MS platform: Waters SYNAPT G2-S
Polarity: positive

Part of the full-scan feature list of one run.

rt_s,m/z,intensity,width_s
24,496.0854,1.4e4,9
24,188.0004,1.4e4,12
24,604.1423,1.4e4,9
24,371.0009,1.4e4,12
24,372.2594,1.3e4,7
24,187.5229,1.2e4,6
24,397.2624,1.2e4,14
24,190.1436,1.1e4,7
24,594.1571,1.1e4,12
24,380.2236,9.6e3,12
24,339.1970,9.1e3,9
24,424.0286,9.1e3,6
24,171.5480,8.4e3,6
24,629.0778,8.3e3,6
24,373.2561,8.3e3,9
24,659.1692,8.1e3,14
24,325.0192,8.1e3,13
24,543.1917,7.9e3,13
24,762.1725,7.8e3,5
24,337.1814,7.8e3,12
24,596.1618,7.7e3,9
24,949.1336,7.5e3,4
24,431.2083,7.4e3,10
24,606.1439,7.1e3,6
24,320.1849,6.9e3,6
24,785.1500,6.8e3,18
24,590.4246,6.3e3,7
24,176.1069,5.9e3,6
24,504.0908,5.8e3,9
25,279.0928,5.3e6,9
25,512.0957,7.2e5,9
25,303.1290,5.6e5,7
25,511.0967,5.3e5,9
25,313.2731,4.7e5,12
25,301.0746,4.1e5,9
25,717.1749,3.0e5,13
25,516.0969,2.6e5,9
25,733.1475,2.4e5,12
25,510.0953,2.2e5,9
25,823.1942,2.1e5,7
25,128.1069,1.6e5,9
25,526.1115,1.5e5,9
25,813.2385,1.5e5,12
25,381.2963,1.4e5,12
25,637.3033,1.4e5,12
25,233.0724,1.3e5,9
25,525.1123,1.1e5,9
25,91.0539,1.1e5,12
25,579.1590,9.2e4,6
25,178.1225,8.7e4,9
25,263.0978,8.6e4,12
25,443.2666,7.9e4,13
25,364.2724,7.3e4,9
25,339.1287,6.0e4,12
25,580.1587,6.0e4,9
25,530.1125,5.7e4,9
25,513.1654,5.6e4,12
25,353.2652,5.3e4,12
25,415.2103,5.2e4,12
25,219.0565,5.0e4,12
25,671.1234,4.9e4,7
25,659.2853,4.8e4,13
25,524.1111,4.7e4,9
25,370.2990,4.4e4,9
25,805.2359,4.4e4,9
25,829.2121,4.3e4,12
25,569.2522,4.1e4,9
25,409.0323,4.0e4,9
25,413.2334,3.8e4,9
25,670.1243,3.8e4,6
25,323.2249,3.6e4,13
25,356.2837,3.6e4,7
25,86.0598,3.6e4,9
25,912.3690,3.2e4,12
25,688.2227,3.0e4,9
25,468.0696,3.0e4,9
25,183.0356,2.9e4,9
25,245.1580,2.8e4,14
25,153.0693,2.5e4,12
25,1075.4827,2.4e4,9
25,201.0462,2.3e4,9
25,470.0694,2.3e4,9
25,822.2001,2.3e4,12
25,231.1162,2.3e4,12
25,467.0707,2.2e4,9
25,703.1369,2.2e4,12
25,399.2575,2.2e4,13
25,267.2676,2.1e4,12
25,675.1264,2.1e4,7
25,821.2011,2.1e4,12
25,508.0962,2.1e4,9
25,119.0854,2.0e4,12
25,350.2567,2.0e4,7
25,494.0865,2.0e4,9
25,543.4256,1.9e4,7
25,459.2393,1.9e4,9
25,177.0881,1.9e4,12
25,567.1912,1.9e4,12
25,178.0774,1.9e4,12
25,268.1690,1.9e4,9
25,385.2024,1.8e4,9
25,271.2625,1.8e4,9
25,369.0004,1.8e4,9
25,602.1426,1.7e4,12
25,1059.5054,1.7e4,9
25,815.2084,1.7e4,7
25,758.2261,1.7e4,7
25,498.0971,1.6e4,6
25,413.0335,1.6e4,9
25,557.4417,1.6e4,7
25,363.0449,1.6e4,12
25,159.0235,1.6e4,9
25,860.3149,1.6e4,13
25,368.0001,1.5e4,12
25,327.2885,1.5e4,12
25,386.2745,1.5e4,7
25,669.1226,1.5e4,7
25,926.3835,1.5e4,12
25,575.2792,1.4e4,9
25,853.2274,1.4e4,12
25,805.2732,1.4e4,14
25,587.1101,1.4e4,7
25,601.1443,1.3e4,12
25,493.0862,1.3e4,12
25,891.1811,1.2e4,9
25,495.0975,1.2e4,9
25,143.0852,1.2e4,9
25,285.2416,1.2e4,12
25,592.1583,1.2e4,12
25,837.2482,1.2e4,14
25,425.0278,1.2e4,9
25,395.2752,1.1e4,12
25,441.2203,1.1e4,12
25,1047.4518,1.1e4,7
25,671.1871,1.1e4,13
25,317.0481,1.1e4,12
25,466.0692,1.1e4,9
25,472.0709,1.1e4,9
25,741.1423,1.1e4,14
25,875.2081,1.1e4,13
25,505.2801,1.0e4,7
25,427.0270,1.0e4,9
25,115.0539,9.9e3,9
25,715.1793,9.8e3,10
25,379.0170,9.7e3,6
25,342.2682,9.3e3,7
25,598.1685,9.1e3,6
25,557.1770,9.1e3,7
25,591.1589,9.1e3,9
25,244.2629,9.0e3,7
25,704.6995,8.9e3,6
25,117.0697,8.9e3,12
25,859.2304,8.9e3,9
25,231.1425,8.8e3,13
25,1101.2752,8.7e3,4
25,239.2366,8.5e3,13
25,747.1289,8.4e3,9
25,197.0591,8.4e3,10
25,589.1089,8.3e3,7
25,290.9543,8.3e3,5
25,755.1285,8.2e3,10
25,864.1965,8.0e3,9
25,837.1750,7.9e3,10
25,81.0696,7.9e3,13
25,112.0279,7.9e3,13
25,529.4101,7.9e3,5
25,247.1112,7.8e3,5
25,721.1688,7.7e3,10
25,760.1711,7.7e3,6
25,896.3729,7.7e3,6
25,934.3513,7.7e3,13
25,283.1489,7.7e3,12
25,399.2939,7.7e3,10
25,97.1010,7.4e3,12
25,253.1412,7.2e3,10
25,643.1938,7.1e3,10
25,133.0646,6.9e3,13
25,568.1573,6.8e3,4
25,600.1427,6.6e3,6
25,123.1168,6.5e3,13
25,397.1789,6.4e3,9
25,501.9647,6.0e3,10
25,155.0852,5.9e3,6
25,643.1006,5.9e3,34
26,791.2564,1.4e6,9
26,341.3042,1.2e6,9
26,693.2588,3.7e5,9
26,807.2254,2.6e5,12
26,585.2019,2.1e5,12
26,181.1010,1.9e5,9
26,701.1983,1.9e5,14
26,788.2478,1.8e5,9
26,583.2678,1.1e5,9
26,289.1215,9.6e4,9
26,171.0803,9.6e4,9
26,378.2879,8.4e4,9
26,601.1966,8.3e4,12
26,199.0750,7.1e4,9
26,261.1268,6.6e4,9
26,477.1445,6.4e4,9
26,165.0696,6.4e4,9
26,271.1475,4.9e4,9
26,166.0769,4.8e4,9
26,307.1321,4.1e4,12
26,427.2889,4.0e4,14
26,299.2938,3.9e4,9
26,179.0851,3.8e4,9
26,603.2112,3.8e4,24
26,459.1704,3.7e4,12
26,408.0336,3.3e4,9
26,387.0979,2.9e4,13
26,732.1515,2.9e4,12
26,379.1681,2.8e4,12
26,859.1703,2.7e4,12
26,795.2414,2.7e4,9
26,731.1530,2.6e4,12
26,423.1187,2.2e4,9
26,495.1550,2.2e4,13
26,351.1732,2.1e4,9
26,619.2069,2.1e4,12
26,271.1111,2.1e4,12
26,742.2502,2.0e4,9
26,581.2410,2.0e4,12
26,152.0619,1.8e4,12
26,105.0332,1.8e4,9
26,525.1692,1.8e4,9
26,567.0849,1.8e4,12
26,109.0282,1.7e4,9
26,707.2378,1.7e4,12
26,193.1010,1.7e4,9
26,361.1941,1.6e4,9
26,799.2348,1.6e4,9
26,451.2047,1.6e4,12
26,807.7221,1.6e4,9
26,405.1086,1.5e4,12
26,407.0325,1.5e4,9
26,1149.5527,1.5e4,7
26,833.1894,1.5e4,9
26,325.1427,1.4e4,9
26,375.2486,1.4e4,12
26,249.1267,1.4e4,9
26,605.2265,1.4e4,12
26,449.2234,1.3e4,8
26,1165.5295,1.3e4,7
26,361.1577,1.3e4,9
26,355.2830,1.3e4,12
26,141.0697,1.3e4,9
26,475.3201,1.2e4,13
26,509.1341,1.2e4,12
26,95.0852,1.2e4,13
26,769.2747,1.2e4,9
26,780.2593,1.1e4,9
26,775.2828,1.1e4,9
26,109.1010,1.0e4,12
26,723.1874,1.0e4,20
26,215.0853,9.8e3,12
26,169.0646,9.3e3,9
26,469.2157,9.1e3,9
26,180.0899,9.1e3,9
26,295.0699,8.8e3,14
26,285.2783,8.7e3,12
26,223.0485,8.3e3,16
26,269.1322,8.3e3,13
26,597.1682,8.2e3,12
26,98.9840,8.0e3,12
26,741.5806,7.5e3,5
26,205.1009,7.2e3,8
26,1031.4743,7.1e3,5
26,297.0515,6.8e3,6
26,333.0724,6.7e3,9
26,496.9660,6.6e3,10
26,634.4500,6.6e3,9
26,287.1057,6.5e3,5
26,215.0695,6.5e3,14
26,249.2572,6.4e3,7
26,154.0753,6.2e3,9
26,613.0899,6.1e3,10
26,908.2887,6.0e3,6
27,551.1124,3.4e4,13
27,369.3355,2.4e4,10
27,403.2787,2.4e4,13
27,129.0693,1.3e4,9
27,832.1973,1.2e4,12
27,833.2706,1.2e4,9
27,243.1162,1.0e4,12
27,207.0710,1.0e4,14
27,499.9643,1.0e4,10
27,421.1031,1.0e4,9
27,557.1291,9.1e3,13
27,497.9652,8.9e3,11
27,401.2838,8.6e3,12
27,217.0857,8.2e3,9
27,612.1827,7.9e3,13
27,400.3405,7.6e3,10
27,688.1683,7.4e3,13
27,487.2263,6.8e3,10
27,156.0502,6.8e3,11
28,881.3032,2.3e5,15
28,338.3410,8.3e4,12
28,827.3271,1.7e4,10
28,895.2820,1.0e4,14
28,321.3144,1.0e4,12
28,743.2245,8.8e3,11
28,719.2128,8.3e3,17
29,897.2772,3.3e4,18
29,675.2586,2.0e4,17
31,531.4059,2.1e4,13
31,917.3737,1.5e4,16
31,945.4023,4.9e3,6
33,553.3871,3.1e4,14
34,569.3629,9.4e3,14
34,715.1618,2.5e3,17
35,794.2477,6.2e3,7
37,665.4583,2.2e3,17
38,608.3887,3.1e3,21
40,378.0637,2.4e3,13
40,535.3311,2.1e3,10
40,196.9991,1.8e3,8
42,817.1004,2.6e3,18
42,644.1041,2.4e3,22
44,421.2314,1.7e3,7
46,246.9790,2.3e3,5
46,445.2349,1.6e3,8
46,130.9329,1.5e3,9
47,723.1921,3.8e3,10
48,238.8848,1.5e3,8
50,449.2855,1.7e3,10
51,216.9099,1.6e3,13
53,437.2596,1.8e3,10
